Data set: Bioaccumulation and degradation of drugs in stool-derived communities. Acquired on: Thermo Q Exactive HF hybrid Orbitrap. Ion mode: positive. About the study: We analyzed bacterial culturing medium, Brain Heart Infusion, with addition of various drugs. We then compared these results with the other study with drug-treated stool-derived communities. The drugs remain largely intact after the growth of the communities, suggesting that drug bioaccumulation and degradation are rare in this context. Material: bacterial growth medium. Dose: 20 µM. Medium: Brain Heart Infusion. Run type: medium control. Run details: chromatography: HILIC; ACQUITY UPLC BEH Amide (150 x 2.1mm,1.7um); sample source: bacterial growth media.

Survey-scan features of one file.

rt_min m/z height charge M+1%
0.54 229.1547 4.1e5 - -
0.54 312.1916 4.0e5 - -
0.54 141.1023 3.7e5 - -
0.54 484.1197 3.6e5 - -
0.54 537.5353 3.6e5 - -
0.55 384.2130 4.7e6 1 18
0.55 167.0815 2.0e6 - -
0.55 169.0608 1.9e6 - -
0.55 301.2123 1.9e6 - -
0.55 152.0343 1.7e6 - -
0.55 227.0113 1.5e6 - -
0.55 243.1704 1.2e6 - -
0.55 398.2648 8.5e5 - -
0.55 258.1456 8.5e5 - -
0.55 116.0820 7.4e5 - -
0.55 239.1489 5.7e5 - -
0.55 321.1810 5.4e5 - -
0.55 213.1234 4.8e5 - -
0.55 280.1269 4.7e5 - -
0.55 241.1182 4.1e5 - -
0.55 329.2073 3.8e5 - -
0.55 285.1236 3.8e5 - -
0.55 277.1548 3.5e5 - -
0.55 255.1703 3.4e5 - -
0.55 128.5139 4.0e6 - -
0.55 196.9566 3.3e6 - -
0.55 217.9772 3.2e6 - -
0.55 319.1864 2.0e6 - -
0.55 453.3073 1.4e6 - -
0.55 241.0268 1.2e6 - -
0.55 199.1441 9.8e5 - -
0.55 406.1949 8.2e5 - -
0.55 233.9884 8.0e5 - -
0.55 402.0747 7.8e5 - -
0.55 300.2017 7.4e5 - -
0.55 200.0918 5.8e5 - -
0.55 379.1863 5.0e5 - -
0.56 134.9563 1.7e6 - -
0.57 252.1230 4.1e6 1 21
0.57 147.0074 3.9e6 - -
0.57 287.1966 3.8e6 - -
0.57 194.1289 1.5e6 - -
0.57 97.0400 2.6e6 - -
0.57 365.9029 2.5e6 - -
0.57 255.9628 2.4e6 - -
0.57 175.9827 2.3e6 - -
0.57 324.8762 1.7e6 - -
0.57 212.0918 1.7e6 - -
0.57 223.9683 1.4e6 - -
0.58 145.4890 1.7e6 - -
0.58 135.0554 1.3e6 - -
0.58 402.8901 3.9e6 - -
0.58 143.9901 2.1e6 - -
0.59 145.9857 3.4e6 - -
0.59 165.5010 2.4e6 - -
0.59 63.0070 2.2e6 - -
0.60 153.9931 1.3e6 - -
0.60 81.0040 2.6e6 - -
0.60 260.9559 2.2e6 - -
0.60 246.9312 1.7e6 - -
0.61 373.0072 3.1e6 - -
0.61 158.0420 2.1e6 - -
0.61 62.9905 3.0e6 - -
0.61 65.9940 2.9e6 - -
0.61 158.0634 2.2e6 - -
0.61 83.0166 1.9e6 - -
0.61 161.0268 1.9e6 - -
0.63 154.0864 4.4e6 - -
0.63 124.0758 3.9e6 - -
0.63 146.0601 3.5e6 - -
0.63 273.1809 2.2e6 - -
0.64 453.3065 1.7e6 - -
0.64 134.9564 1.4e6 - -
0.65 62.0190 3.8e6 - -
0.65 115.0504 2.6e6 - -
0.65 96.0481 1.5e6 - -
0.65 160.0968 2.9e6 - -
0.65 223.9684 1.7e6 - -
0.65 274.1837 1.4e6 - -
0.66 162.0774 3.8e6 - -
0.66 259.1654 1.9e6 - -
0.66 186.0761 2.3e6 - -
0.66 186.1125 9.7e5 - -
0.67 262.1268 3.6e6 - -
0.67 204.1231 2.6e6 - -
0.67 221.9731 2.5e6 - -
0.67 339.1372 2.4e6 - -
0.67 104.0709 1.7e6 - -
0.67 336.1664 1.3e6 - -
0.67 456.0528 9.0e5 - -
0.68 305.1706 3.7e6 - -
0.68 135.4995 3.4e6 - -
0.68 147.0075 1.9e6 - -
0.68 197.1285 1.6e6 - -
0.68 236.0951 1.1e6 - -
0.68 384.2495 8.3e5 - -
0.68 138.0914 3.9e6 - -
0.68 126.4942 2.2e6 - -
0.69 149.0710 2.9e6 - -
0.69 128.5139 2.5e6 - -
0.69 293.1133 1.1e6 - -
0.70 117.0059 2.8e6 - -
0.70 108.0447 1.4e6 - -
0.70 204.0867 8.7e5 - -
0.70 195.1227 6.1e5 - -
0.70 184.1161 4.6e5 - -
0.70 229.1547 2.0e6 - -
0.70 220.9761 1.8e6 - -
0.70 188.0918 1.4e6 - -
0.70 241.0818 1.1e6 - -
0.70 421.2445 1.1e6 - -
0.70 165.1023 6.7e5 - -
0.71 207.1857 2.5e6 - -
0.71 199.9753 1.4e6 - -
0.71 172.0968 1.3e6 - -
0.71 139.9879 1.2e6 - -
0.71 221.9678 1.2e6 - -
0.71 194.1734 1.1e6 - -
0.71 135.0554 7.6e5 - -
0.71 358.2336 6.9e5 - -
0.71 277.9893 4.0e5 - -
0.72 173.1285 4.0e6 - -
0.72 227.1543 3.5e6 - -
0.72 128.0708 2.7e6 - -
0.72 239.1391 8.9e5 - -
0.72 143.0816 7.3e5 - -
0.72 301.1758 6.8e5 - -
0.72 547.2798 6.5e5 - -
0.72 177.1023 6.5e5 - -
0.72 368.9025 6.2e5 - -
0.72 278.0145 6.0e5 - -
0.72 201.9758 5.6e5 - -
0.72 191.1390 4.8e5 - -
0.72 210.1239 3.5e5 - -
0.72 168.0632 3.1e6 - -
0.72 241.1699 1.4e6 - -
0.72 370.2337 1.4e6 - -
0.72 213.1022 1.3e6 - -
0.72 263.9986 1.0e6 - -
0.72 511.2553 9.6e5 - -
0.72 301.0482 6.8e5 - -
0.72 163.0867 5.3e5 - -
0.72 211.1443 4.9e5 - -
0.72 282.1449 4.7e5 - -
0.72 241.0271 4.6e5 - -
0.72 201.0693 3.3e5 - -
0.72 189.1022 3.3e5 - -
0.73 122.0966 3.6e6 1 14
0.73 146.9804 3.0e6 - -
0.73 208.0969 1.3e6 - -
0.73 331.9151 1.1e6 - -
0.73 309.1558 1.0e6 - -
0.73 342.0748 1.0e6 - -
0.73 198.1126 9.1e5 - -
0.73 237.1235 6.8e5 - -
0.73 222.9723 3.8e5 - -
0.73 229.0117 3.6e5 - -
0.73 279.1593 3.5e5 - -
0.74 201.1234 1.6e6 - -
0.74 227.0115 7.1e5 - -
0.74 296.0692 6.6e5 - -
0.74 147.0917 4.1e5 - -
0.74 212.0918 7.4e5 - -
0.74 110.5217 3.7e5 - -
0.74 202.1076 3.5e5 - -
0.75 156.0656 3.1e6 - -
0.75 174.0762 2.3e6 - -
0.75 223.9884 7.1e5 - -
0.75 196.0582 5.4e5 - -
0.75 103.9561 3.7e5 - -
0.76 296.1354 7.5e5 - -
0.76 288.1344 7.1e5 - -
0.76 345.0792 4.0e5 - -
0.76 112.0759 3.8e5 - -
0.76 159.1129 1.2e6 - -
0.76 291.1551 1.1e6 - -
0.76 439.1324 5.0e5 - -
0.76 143.9592 4.4e5 - -
0.77 169.0761 3.6e6 - -
0.77 158.0813 1.9e6 1 10
0.77 224.0117 7.4e5 - -
0.77 228.1578 6.7e5 - -
0.77 139.9633 4.9e5 - -
0.77 359.2655 4.7e5 - -
0.77 305.8995 4.3e5 - -
0.77 245.1286 3.3e5 - -
0.78 186.9810 1.5e6 - -
0.78 252.1232 7.2e5 - -
0.78 70.0656 7.1e5 - -
0.78 247.1077 6.8e5 - -
0.78 89.5071 6.8e5 - -
0.78 235.1077 6.7e5 - -
0.78 358.0568 6.4e5 - -
0.78 171.1129 3.8e5 - -
0.79 205.1701 3.9e6 1 11
0.79 138.9954 2.9e6 - -
0.79 176.0918 2.3e6 - -
0.79 328.9155 1.6e6 - -
0.79 200.9958 1.0e6 - -
0.79 180.1020 1.0e6 - -
0.79 425.9727 6.3e5 - -
0.79 184.0969 5.5e5 - -
0.79 227.9956 3.6e5 - -
0.79 283.1655 3.6e5 - -
0.79 339.1552 3.3e5 - -
0.79 98.5124 3.2e6 - -
0.79 287.8889 8.4e5 - -
0.79 255.1340 7.8e5 - -
0.79 261.1446 7.5e5 - -
0.79 110.5220 6.3e5 - -
0.79 291.1344 5.9e5 - -
0.79 194.1038 5.8e5 - -
0.79 269.1134 3.9e5 - -
0.79 280.1810 3.6e5 - -
0.80 130.0864 2.0e6 - -
0.80 257.1497 2.0e6 - -
0.80 180.9898 1.7e6 - -
0.80 197.0922 1.4e6 - -
0.80 321.0695 1.3e6 - -
0.80 280.0430 1.1e6 - -
0.80 336.1897 1.1e6 - -
0.80 317.0303 9.5e5 - -
0.80 210.1126 7.7e5 - -
0.80 238.1073 7.2e5 - -
0.80 327.1552 5.9e5 - -
0.80 109.0226 4.1e5 - -
0.80 455.2867 3.8e5 - -
0.80 680.4805 3.7e5 - -
0.80 111.0556 3.6e5 - -
0.80 319.1403 3.4e5 - -
0.81 60.0450 3.1e6 - -
0.81 110.0651 2.6e6 - -
0.81 113.9639 2.0e6 - -
0.81 159.9692 2.0e6 - -
0.81 168.1132 1.6e6 - -
0.81 271.1653 1.3e6 1 16
0.81 97.9691 1.1e6 - -
0.81 441.2709 1.0e6 1 27
0.81 493.2659 9.0e5 1 25
0.81 211.1264 8.8e5 - -
0.81 234.1337 7.5e5 - -
0.81 246.1336 5.0e5 - -
0.81 335.0326 4.9e5 - -
0.81 236.0531 4.1e5 - -
0.81 327.1342 3.6e5 - -
0.81 434.1951 3.3e5 - -
0.81 287.1602 3.3e5 - -
0.81 437.1167 1.8e6 1 23
0.81 245.1497 1.5e6 - -
0.81 396.2129 5.0e5 - -
0.81 267.1325 4.6e5 - -
0.81 387.0887 3.7e5 - -
0.81 285.1445 3.7e5 - -
0.82 423.1033 1.0e6 1 23
0.82 464.1285 4.0e5 - -
0.82 252.1343 3.6e5 - -
0.82 200.0854 3.3e5 - -
0.83 192.0689 1.1e6 - -
0.83 129.0660 7.6e5 - -
0.83 153.1023 5.7e5 - -
0.83 366.2002 4.6e5 - -
0.83 148.0605 3.6e5 - -
0.83 344.2181 2.6e6 1 17
0.83 299.0326 1.7e6 1 14
0.83 266.1653 1.3e6 - -
0.83 113.0348 9.9e5 - -
0.83 192.0767 5.5e5 - -
0.83 187.1077 5.5e5 - -
0.83 294.0537 4.9e5 - -
0.83 353.9106 3.6e5 - -
0.83 132.0656 3.5e5 - -
0.83 175.1190 3.5e5 - -
0.84 88.1125 4.0e6 - -
0.84 197.1108 2.2e6 - -
0.84 277.1395 1.1e6 - -
0.84 326.0432 1.0e6 - -
0.84 340.0590 9.4e5 - -
0.84 328.1768 6.2e5 - -
0.84 279.1335 5.8e5 - -
0.84 255.1704 5.7e5 - -
0.84 179.0790 4.5e5 - -
0.84 305.1132 4.5e5 - -
0.84 252.0842 4.2e5 - -
0.85 480.1545 9.5e5 1 21
0.85 280.0375 6.6e5 - -
0.85 130.1591 6.1e5 - -
0.85 95.0607 4.9e5 - -
0.85 99.0556 2.5e6 - -
0.86 115.0868 1.7e6 - -
0.86 200.1262 1.2e6 - -
0.86 398.0216 1.2e6 - -
0.86 466.1402 1.1e6 1 20
0.86 181.9883 6.5e5 - -
0.86 223.1804 5.4e5 - -
0.87 285.0166 1.4e6 - -
0.87 266.0901 1.3e6 - -
0.87 477.2434 1.2e6 1 27
0.87 172.0968 1.2e6 - -
0.87 509.1809 1.0e6 1 24
0.87 254.1499 8.4e5 - -
0.87 337.1395 4.7e5 - -
0.87 239.1024 3.9e5 - -
0.87 116.1436 1.5e6 - -
0.87 152.0706 1.0e6 - -
0.87 113.1075 6.2e5 - -
0.87 284.1006 5.7e5 - -
0.87 139.0866 4.4e5 - -
0.88 136.0618 4.5e6 1 6
0.88 99.0556 3.4e6 - -
0.88 252.1495 1.6e6 - -
0.88 61.0402 1.5e6 - -
0.88 268.1656 1.2e6 1 18
0.88 177.1386 1.1e6 - -
0.88 245.0959 1.1e6 - -
0.88 233.1032 9.5e5 - -
0.88 74.5233 9.3e5 - -
0.88 455.2614 9.1e5 1 30
0.88 209.1284 7.9e5 - -
0.88 369.0857 6.2e5 - -
0.88 481.1383 6.2e5 - -
0.88 74.5246 6.0e5 - -
0.88 158.1005 3.8e5 - -
0.88 152.1434 3.7e5 - -
0.88 324.0932 3.3e5 - -
0.89 183.0951 3.1e6 - -
0.89 323.0801 2.0e6 1 16
0.89 257.1648 1.5e6 1 19
0.89 328.0591 1.3e6 - -
0.89 141.1022 7.4e5 - -
0.89 141.0659 3.7e5 - -
0.89 270.1813 3.3e5 - -
0.89 524.1803 1.1e6 1 25
0.89 127.0503 6.4e5 - -
0.89 274.1186 6.0e5 - -
0.89 469.2772 5.4e5 - -
0.90 170.0812 1.8e6 - -
0.90 539.2394 6.3e5 - -
0.90 154.1590 5.4e5 - -
0.90 179.0451 4.5e5 - -
0.91 114.0552 3.3e6 - -
0.91 131.0816 2.0e6 - -
0.91 470.2614 1.4e6 1 26
0.91 467.2867 3.6e5 - -
0.91 476.1584 3.9e6 1 25
0.91 243.1484 3.1e6 - -
0.91 338.0798 2.7e6 1 16
0.91 491.2591 6.1e5 - -
0.91 485.2593 3.3e5 - -
0.92 210.1144 1.3e6 - -
0.92 379.1063 8.2e5 - -
0.92 539.1795 5.3e5 - -
0.92 277.1183 4.4e5 - -
0.92 153.0633 3.9e5 - -
0.93 282.1197 1.9e6 - -
0.93 201.9909 1.1e6 - -
0.93 249.1346 9.1e5 - -
0.93 105.0701 7.3e5 - -
0.93 283.1087 6.7e5 - -
0.93 266.0516 4.2e5 - -
0.93 160.9644 3.4e5 - -
0.93 209.1180 3.3e5 - -
0.94 238.1338 1.6e6 - -
0.94 238.1186 8.3e5 - -
0.94 199.0870 6.7e5 - -
0.94 245.0919 6.6e5 - -
0.94 538.1959 6.4e5 - -
0.94 216.0768 4.5e5 - -
0.94 193.0878 4.2e5 - -
0.94 487.2585 3.9e5 - -
0.94 196.1081 3.5e5 - -
0.94 204.0867 3.6e6 1 11
0.94 342.0749 8.5e5 - -
0.94 516.1635 5.4e5 - -
0.94 168.0656 5.1e5 - -
0.95 215.0697 8.7e5 - -
0.96 261.1268 3.9e6 1 9
0.96 116.0708 3.5e6 - -
0.96 294.1182 3.0e6 1 14
0.96 226.0685 2.2e6 1 10
0.96 118.0653 1.7e6 - -
0.96 209.1649 1.4e6 1 16
0.96 315.0637 1.3e6 - -
0.96 202.1073 8.7e5 - -
0.96 192.0878 8.2e5 - -
0.96 285.0169 6.2e5 - -
0.96 483.2429 6.2e5 - -
0.96 223.1440 6.1e5 - -
0.96 326.0435 5.7e5 - -
0.96 200.1394 5.5e5 - -
0.96 175.1230 5.1e5 - -
0.96 144.0808 4.5e5 - -
0.96 337.0957 3.9e5 - -
0.96 383.1015 3.7e5 - -
0.96 313.1759 3.7e5 - -
0.96 316.1013 3.6e5 - -
0.96 249.1445 3.3e5 - -
0.96 182.0812 2.7e6 1 10
0.96 515.1801 8.0e5 1 31
0.96 258.0738 7.4e5 - -
0.96 265.1177 5.1e5 - -
